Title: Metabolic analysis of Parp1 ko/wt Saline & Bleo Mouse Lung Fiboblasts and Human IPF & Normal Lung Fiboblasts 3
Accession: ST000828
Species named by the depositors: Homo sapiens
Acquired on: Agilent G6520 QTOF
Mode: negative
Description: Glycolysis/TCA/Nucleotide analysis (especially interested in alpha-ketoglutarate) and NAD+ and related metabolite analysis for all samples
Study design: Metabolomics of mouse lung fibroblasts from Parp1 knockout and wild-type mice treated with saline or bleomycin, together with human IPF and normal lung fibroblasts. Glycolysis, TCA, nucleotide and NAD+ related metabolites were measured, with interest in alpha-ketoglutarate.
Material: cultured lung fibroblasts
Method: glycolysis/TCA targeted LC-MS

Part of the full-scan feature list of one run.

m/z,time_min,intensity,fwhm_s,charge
290.968,18.96,5.9e2,15,-
827.984,19.01,1.3e3,71,-
205.035,19.01,7.5e2,11,-
223.020,19.01,6.9e2,8,-
142.020,19.01,6.2e2,30,-
246.893,19.01,6.0e2,12,-
285.099,19.04,9.3e2,22,-
179.029,19.07,1.0e3,17,-
296.994,19.07,7.8e2,15,-
115.073,19.07,7.1e2,9,-
378.987,19.07,5.7e2,18,-
417.090,19.09,8.5e2,14,-
620.019,19.09,6.5e2,8,-
270.934,19.09,5.6e2,5,-
147.029,19.11,1.0e3,18,-
372.967,19.11,9.9e2,15,-
431.112,19.11,5.9e2,11,-
742.065,19.12,1.5e3,15,1
425.091,19.12,1.1e3,23,-
171.101,19.14,7.5e2,29,-
90.019,19.14,5.8e2,15,-
87.008,19.16,8.9e2,18,-
223.016,19.16,6.3e2,20,-
199.043,19.17,1.2e3,15,-
431.107,19.17,6.7e2,9,-
234.994,19.17,5.8e2,16,-
417.096,19.19,9.4e2,19,-
176.986,19.20,9.7e2,7,-
206.967,19.22,1.1e3,12,-
412.081,19.22,5.9e2,10,-
580.028,19.24,1.2e3,16,-
300.017,19.24,8.3e2,11,-
208.068,19.24,7.4e2,33,-
136.863,19.25,1.5e3,30,-
968.000,19.25,1.2e3,230,-
372.970,19.25,7.6e2,13,-
785.979,19.25,6.1e2,6,-
616.980,19.27,1.5e3,12,-
156.990,19.27,1.2e3,33,-
117.017,19.27,8.2e2,19,-
489.278,19.27,6.4e2,22,-
222.941,19.29,1.4e3,14,-
85.029,19.29,1.2e3,17,-
305.022,19.30,7.0e2,25,-
581.957,19.30,6.8e2,144,-
402.994,19.32,1.1e3,15,-
227.200,19.32,8.0e2,37,-
155.945,19.35,6.9e2,26,-
685.200,19.37,1.2e3,18,1
121.032,19.37,9.4e2,15,-
210.990,19.37,7.4e2,9,-
308.977,19.37,6.6e2,15,-
170.831,19.39,7.7e2,18,-
152.935,19.39,7.0e2,7,-
288.912,19.40,9.6e2,8,-
234.923,19.40,7.9e2,12,-
274.052,19.40,7.1e2,8,-
259.020,19.42,7.7e2,42,-
209.933,19.42,6.5e2,11,-
230.913,19.42,6.3e2,10,-
982.293,19.45,8.8e2,10,-
172.833,19.45,8.4e2,10,-
168.989,19.45,8.2e2,15,-
284.264,19.45,7.7e2,9,-
156.945,19.45,5.9e2,39,-
171.102,19.47,8.4e2,56,-
686.203,19.47,5.8e2,11,-
121.030,19.49,8.6e2,23,-
235.178,19.49,6.6e2,25,-
292.895,19.49,6.3e2,6,-
285.099,19.50,9.4e2,42,-
170.832,19.50,8.6e2,28,-
856.980,19.50,8.5e2,138,-
305.025,19.50,6.0e2,8,-
114.926,19.52,5.7e2,44,-
470.256,19.54,6.2e2,26,-
1080.003,19.54,5.7e2,34,-
116.969,19.55,1.1e3,78,-
312.908,19.55,7.6e2,20,-
136.864,19.57,1.4e3,11,-
270.931,19.57,9.0e2,17,-
250.979,19.57,5.6e2,8,-
982.406,19.59,6.7e2,12,-
194.908,19.62,1.1e3,11,-
257.816,19.62,5.8e2,16,-
332.915,19.64,7.1e2,6,-
248.883,19.64,5.7e2,17,-
171.136,19.67,9.4e2,56,-
248.041,19.67,8.6e2,30,-
284.267,19.67,8.6e2,46,-
152.936,19.67,7.9e2,14,-
192.903,19.67,6.3e2,28,-
223.019,19.69,6.0e2,25,-
136.935,19.70,1.3e3,104,-
192.957,19.70,1.0e3,22,-
336.896,19.70,8.7e2,29,-
136.862,19.72,1.1e3,13,-
234.920,19.72,8.3e2,21,-
487.289,19.72,7.9e2,4,-
155.944,19.72,7.1e2,12,-
882.022,19.72,6.2e2,113,-
229.011,19.74,8.6e2,16,-
274.049,19.74,8.1e2,22,-
193.049,19.75,8.0e2,13,-
168.911,19.75,5.6e2,32,-
132.936,19.77,1.4e3,104,-
176.986,19.79,8.7e2,23,-
248.888,19.79,5.6e2,5,-
325.018,19.80,7.5e2,17,-
223.016,19.80,5.9e2,10,-
170.831,19.82,7.6e2,7,-
270.932,19.82,6.1e2,5,-
176.983,19.85,8.4e2,37,-
478.991,19.85,7.5e2,16,-
424.976,19.87,7.5e2,14,-
483.978,19.87,5.7e2,12,-
501.949,19.88,7.3e2,14,-
440.037,19.90,1.2e3,14,-
346.056,19.90,9.3e2,13,-
143.107,19.90,8.9e2,91,-
211.929,19.90,5.6e2,10,-
176.043,19.92,1.1e3,68,-
537.910,19.92,9.8e2,18,-
478.996,19.92,8.2e2,8,-
292.891,19.92,7.8e2,25,-
499.951,19.93,1.2e3,15,-
121.032,19.93,6.9e2,5,-
233.923,19.97,9.1e2,52,-
312.909,19.98,8.7e2,10,-
285.100,19.98,7.9e2,14,-
521.934,19.98,7.4e2,19,-
270.936,19.98,5.9e2,8,-
287.908,20.00,8.0e2,18,-
489.277,20.00,7.6e2,23,-
984.003,20.03,1.0e3,15,-
299.003,20.03,7.7e2,9,-
172.832,20.03,7.0e2,10,-
152.938,20.03,6.9e2,55,-
364.886,20.03,6.4e2,18,-
259.920,20.03,6.3e2,17,-
345.088,20.05,5.7e2,46,-
193.052,20.07,1.0e3,28,-
325.017,20.07,8.8e2,38,-
223.018,20.07,5.8e2,7,-
136.862,20.08,8.0e2,27,-
121.029,20.08,6.3e2,7,-
168.836,20.08,5.8e2,16,-
136.885,20.10,6.6e2,8,-
214.912,20.10,5.6e2,17,-
288.908,20.12,1.5e3,69,-
168.910,20.12,6.6e2,6,-
92.928,20.12,5.7e2,47,-
487.284,20.13,1.2e3,45,-
274.053,20.13,9.9e2,29,-
513.296,20.13,6.2e2,19,-
257.819,20.13,6.1e2,9,-
463.982,20.15,6.9e2,8,-
982.298,20.17,9.3e2,10,-
192.901,20.17,7.0e2,47,-
156.944,20.17,6.0e2,7,-
312.906,20.18,8.3e2,18,-
114.926,20.18,6.5e2,34,-
229.009,20.18,6.3e2,9,-
257.817,20.18,6.1e2,12,-
1010.026,20.18,5.6e2,34,-
261.058,20.20,1.2e3,72,-
171.137,20.22,7.3e2,8,-
170.832,20.23,7.3e2,33,-
332.914,20.23,5.7e2,11,-
156.945,20.25,8.5e2,53,-
255.820,20.25,5.7e2,14,-
186.973,20.25,5.6e2,5,-
978.977,20.27,6.7e2,42,-
235.181,20.27,6.4e2,8,-
1063.021,20.28,7.4e2,31,-
176.047,20.28,6.3e2,10,-
292.895,20.28,5.9e2,10,-
116.972,20.30,8.7e2,7,-
406.953,20.30,7.8e2,12,-
310.898,20.30,6.8e2,9,-
235.179,20.30,6.7e2,70,-
1007.994,20.30,6.6e2,36,-
358.016,20.32,1.4e3,14,-
128.035,20.32,1.4e3,47,-
248.043,20.32,6.5e2,5,-
287.910,20.32,6.2e2,34,-
219.844,20.32,5.7e2,33,-
294.993,20.35,7.6e2,47,-
342.041,20.38,7.7e2,16,-
194.907,20.40,9.6e2,27,-
192.905,20.40,7.1e2,18,-
398.956,20.40,6.5e2,15,-
1005.974,20.41,7.9e2,23,-
216.049,20.41,6.9e2,11,-
259.021,20.43,7.9e2,23,-
345.089,20.43,6.1e2,39,-
959.981,20.45,1.2e3,13,-
450.876,20.45,1.0e3,14,-
378.939,20.45,9.2e2,19,-
452.872,20.45,6.4e2,8,-
434.900,20.46,8.3e2,16,-
241.011,20.46,6.8e2,9,-
398.949,20.46,6.7e2,10,-
257.924,20.48,7.3e2,61,-
340.993,20.50,1.1e3,8,-
257.815,20.51,5.6e2,16,-
292.890,20.53,7.5e2,17,-
285.100,20.55,1.2e3,39,-
132.939,20.55,8.6e2,12,-
332.912,20.55,6.0e2,25,-
116.969,20.56,1.2e3,134,-
193.051,20.56,8.6e2,7,-
248.043,20.56,6.9e2,45,-
470.254,20.58,6.8e2,15,-
171.099,20.58,6.7e2,7,-
176.044,20.60,9.9e2,72,-
255.822,20.60,5.9e2,16,-
223.021,20.60,5.6e2,13,-
241.215,20.61,7.0e2,21,-
209.935,20.61,6.3e2,9,-
248.883,20.61,6.1e2,11,-
270.931,20.63,8.8e2,27,-
227.199,20.63,7.2e2,21,-
755.982,20.65,9.5e2,231,-
121.031,20.65,7.8e2,56,-
227.203,20.65,6.9e2,17,-
1007.989,20.65,6.9e2,23,-
287.913,20.66,6.4e2,13,-
1008.007,20.66,5.6e2,9,-
281.248,20.68,6.9e2,40,-
230.915,20.68,5.6e2,9,-
489.278,20.70,5.9e2,26,-
433.292,20.70,5.8e2,92,-
479.974,20.71,1.5e3,11,-
325.017,20.71,8.1e2,14,-
248.886,20.71,7.9e2,8,-
241.218,20.71,7.6e2,44,-
257.820,20.71,6.0e2,28,-
299.004,20.73,7.3e2,33,-
263.050,20.73,7.0e2,19,-
463.998,20.73,5.8e2,8,-
479.969,20.75,1.3e3,17,-
856.973,20.75,5.9e2,5,-
248.972,20.76,1.6e3,10,-
896.018,20.76,1.2e3,20,-
155.945,20.76,9.4e2,19,-
194.904,20.78,8.9e2,18,-
274.050,20.78,7.6e2,48,-
305.021,20.78,5.9e2,20,-
156.990,20.80,1.4e3,89,-
284.267,20.80,8.9e2,27,-
171.101,20.85,9.0e2,22,-
364.890,20.85,6.1e2,14,-
219.843,20.85,5.8e2,22,-
259.918,20.86,6.9e2,18,-
176.983,20.88,8.1e2,114,-
168.912,20.88,6.8e2,49,-
152.937,20.90,7.1e2,16,-
299.003,20.90,6.5e2,24,-
276.930,20.90,6.3e2,17,-
325.014,20.91,9.3e2,14,-
94.980,20.93,7.2e2,17,-
208.070,20.93,6.6e2,31,-
156.987,20.95,1.2e3,13,-
171.136,20.95,8.2e2,58,-
382.547,20.98,7.0e2,17,-
250.976,20.98,6.7e2,16,-
263.047,20.98,6.3e2,13,-
744.080,20.99,1.2e3,15,-
134.864,20.99,6.1e2,7,-
255.823,20.99,6.0e2,10,-
807.989,21.01,1.4e3,83,-
1063.019,21.01,8.2e2,88,-
129.090,21.01,6.3e2,22,-
766.096,21.01,5.6e2,14,-
233.923,21.03,1.3e3,39,-
119.135,21.03,1.1e3,12,-
306.854,21.03,5.8e2,16,-
371.536,21.04,1.1e3,18,-
209.933,21.04,9.9e2,110,-
332.917,21.04,7.5e2,31,-
250.982,21.06,6.1e2,17,-
306.078,21.08,1.2e3,7,-
233.925,21.08,1.2e3,13,-
782.030,21.08,5.6e2,19,-
193.054,21.11,9.4e2,32,-
241.215,21.11,7.3e2,43,-
152.939,21.11,7.2e2,22,-
212.925,21.11,6.7e2,10,-
287.910,21.13,8.8e2,54,-
314.909,21.13,6.6e2,6,-
156.989,21.14,1.1e3,37,-
487.284,21.14,1.0e3,52,-
227.200,21.14,5.9e2,41,-
186.974,21.16,6.1e2,19,-
270.885,21.16,5.8e2,25,-
755.983,21.18,1.2e3,28,-
255.820,21.18,8.0e2,39,-
248.885,21.18,8.0e2,19,-
978.977,21.18,6.8e2,67,-
121.031,21.18,6.3e2,16,-
1007.998,21.18,6.3e2,41,-
223.020,21.18,6.2e2,14,-
728.993,21.18,6.0e2,34,-
1177.236,21.18,5.8e2,36,-
338.990,21.23,1.4e3,8,-
259.916,21.23,7.0e2,7,-
310.903,21.23,6.8e2,40,-
274.049,21.23,6.2e2,21,-
260.919,21.24,7.2e2,4,-
132.937,21.26,1.1e3,114,-
229.010,21.26,7.2e2,12,-
284.267,21.28,8.1e2,81,-
332.911,21.31,9.4e2,23,-
331.912,21.31,5.8e2,12,-
246.889,21.33,1.2e3,130,-
256.238,21.33,1.1e3,13,-
115.075,21.34,9.0e2,27,-
143.107,21.34,6.4e2,12,-
306.856,21.34,6.1e2,52,-
402.009,21.36,1.4e3,13,-
314.908,21.36,9.1e2,14,-
193.051,21.38,9.0e2,17,-
489.279,21.38,6.1e2,34,-
519.930,21.39,1.4e3,16,-
503.957,21.39,6.5e2,21,-
403.001,21.39,5.9e2,7,-
314.903,21.41,8.9e2,7,-
482.976,21.41,8.0e2,12,-
248.045,21.41,7.2e2,16,-
171.102,21.41,6.8e2,47,-
1010.023,21.41,6.2e2,133,-
197.040,21.43,9.0e2,20,-
229.011,21.43,5.8e2,13,-
338.993,21.44,1.0e3,4,-
256.233,21.44,9.8e2,6,-
156.943,21.44,8.3e2,27,-
248.041,21.44,7.5e2,28,-
235.178,21.48,6.3e2,48,-
285.098,21.49,1.3e3,71,-
233.923,21.49,1.1e3,39,-
193.054,21.51,7.7e2,20,-
192.900,21.51,6.3e2,6,-
313.906,21.53,6.3e2,28,-
338.995,21.54,1.0e3,16,-
156.947,21.54,6.8e2,18,-
171.138,21.56,6.0e2,11,-
192.958,21.57,1.1e3,10,-
209.936,21.57,9.9e2,16,-
241.217,21.57,7.8e2,25,-
94.981,21.59,9.5e2,9,-
260.918,21.59,6.9e2,31,-
364.887,21.61,6.8e2,25,-
558.876,21.62,8.0e2,16,-
294.991,21.62,7.3e2,38,-
263.052,21.64,6.9e2,10,-
504.942,21.66,1.2e3,18,-
156.991,21.66,9.3e2,8,-
208.072,21.66,7.2e2,10,-
940.000,21.66,5.7e2,71,-
542.901,21.69,7.0e2,19,-
192.904,21.69,6.3e2,11,-
882.029,21.69,5.7e2,18,-
248.882,21.69,5.6e2,17,-
155.948,21.71,9.0e2,13,-
314.908,21.71,6.8e2,8,-
311.910,21.72,5.7e2,19,-
256.236,21.74,1.1e3,31,-
335.900,21.74,5.8e2,42,-
256.232,21.76,8.7e2,10,-
156.989,21.76,8.6e2,40,-
448.004,21.76,8.0e2,5,-
270.935,21.77,9.2e2,44,-
408.011,21.77,7.6e2,14,-
338.895,21.77,5.9e2,11,-
227.201,21.79,6.2e2,30,-
158.924,21.81,9.0e2,22,-
156.944,21.81,8.9e2,27,-
299.002,21.81,7.5e2,23,-
186.971,21.81,6.4e2,9,-
121.032,21.82,9.7e2,28,-
197.043,21.82,8.1e2,22,-
982.387,21.82,5.7e2,16,-
547.940,21.84,8.7e2,8,-
447.998,21.86,7.8e2,13,-
132.941,21.87,8.6e2,15,-
372.969,21.87,5.6e2,19,-
545.942,21.89,1.3e3,17,-
272.882,21.89,8.6e2,13,-
192.955,21.91,1.1e3,98,-
197.039,21.91,9.2e2,15,-
981.714,21.92,6.4e2,10,-
882.020,21.92,5.9e2,26,-
856.988,21.94,5.9e2,7,-
402.989,21.96,7.8e2,5,-
229.014,21.96,6.0e2,13,-
983.992,21.97,8.7e2,9,-
143.107,21.97,8.1e2,14,-
263.054,21.97,6.9e2,8,-
130.086,21.97,5.9e2,9,-
